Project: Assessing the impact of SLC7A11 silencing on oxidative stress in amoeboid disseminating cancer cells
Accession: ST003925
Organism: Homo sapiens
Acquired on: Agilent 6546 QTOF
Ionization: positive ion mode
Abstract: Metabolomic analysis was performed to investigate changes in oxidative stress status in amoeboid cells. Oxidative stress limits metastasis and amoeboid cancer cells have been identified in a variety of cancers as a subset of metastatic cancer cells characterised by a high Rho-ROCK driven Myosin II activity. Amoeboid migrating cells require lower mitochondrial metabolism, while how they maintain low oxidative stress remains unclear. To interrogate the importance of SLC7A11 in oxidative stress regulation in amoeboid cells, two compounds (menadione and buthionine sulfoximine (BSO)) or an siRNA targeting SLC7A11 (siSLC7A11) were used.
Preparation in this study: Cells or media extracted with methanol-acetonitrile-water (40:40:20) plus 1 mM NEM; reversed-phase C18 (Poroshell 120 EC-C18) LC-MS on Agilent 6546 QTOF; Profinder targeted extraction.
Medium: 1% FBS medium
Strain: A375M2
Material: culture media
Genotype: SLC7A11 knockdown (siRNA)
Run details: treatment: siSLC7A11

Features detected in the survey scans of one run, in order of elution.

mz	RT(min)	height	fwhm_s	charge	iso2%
703.125	7.34	7.0e3	4	-	-
265.114	7.34	6.5e3	10	-	-
183.111	7.36	4.2e4	5	-	-
155.080	7.36	1.8e4	21	-	-
239.032	7.36	1.6e4	20	-	-
139.085	7.36	1.6e4	5	-	-
150.054	7.36	1.5e4	7	-	-
132.065	7.36	1.3e4	7	-	-
378.174	7.36	1.2e4	7	-	-
443.043	7.36	1.0e4	6	-	-
439.110	7.36	1.0e4	5	-	-
267.128	7.36	9.3e3	8	-	-
414.994	7.36	8.0e3	6	-	-
496.968	7.36	7.5e3	5	-	-
705.088	7.36	6.8e3	12	1	-
566.842	7.36	6.5e3	29	-	-
505.161	7.36	6.0e3	11	-	-
118.016	7.38	3.7e4	5	-	-
130.064	7.38	3.4e4	6	-	-
149.047	7.38	1.2e4	5	-	-
217.117	7.38	9.8e3	16	-	-
311.119	7.38	8.0e3	13	-	-
313.081	7.39	3.9e4	11	1	-
391.114	7.39	2.0e4	15	-	-
109.004	7.39	1.5e4	8	-	-
465.965	7.39	1.3e4	6	-	-
536.069	7.39	1.1e4	5	-	-
182.056	7.39	9.8e3	9	-	-
301.081	7.39	9.0e3	14	-	-
684.197	7.39	8.2e3	8	-	-
297.099	7.39	7.3e3	9	-	-
712.030	7.39	6.8e3	4	-	-
159.039	7.39	5.8e3	21	-	-
152.056	7.41	2.3e4	8	-	-
320.094	7.41	1.3e4	8	1	-
279.072	7.41	7.4e3	8	-	-
392.190	7.41	6.5e3	4	-	-
503.208	7.43	3.4e4	13	1	-
194.102	7.43	2.3e4	6	-	-
151.060	7.43	1.9e4	8	-	-
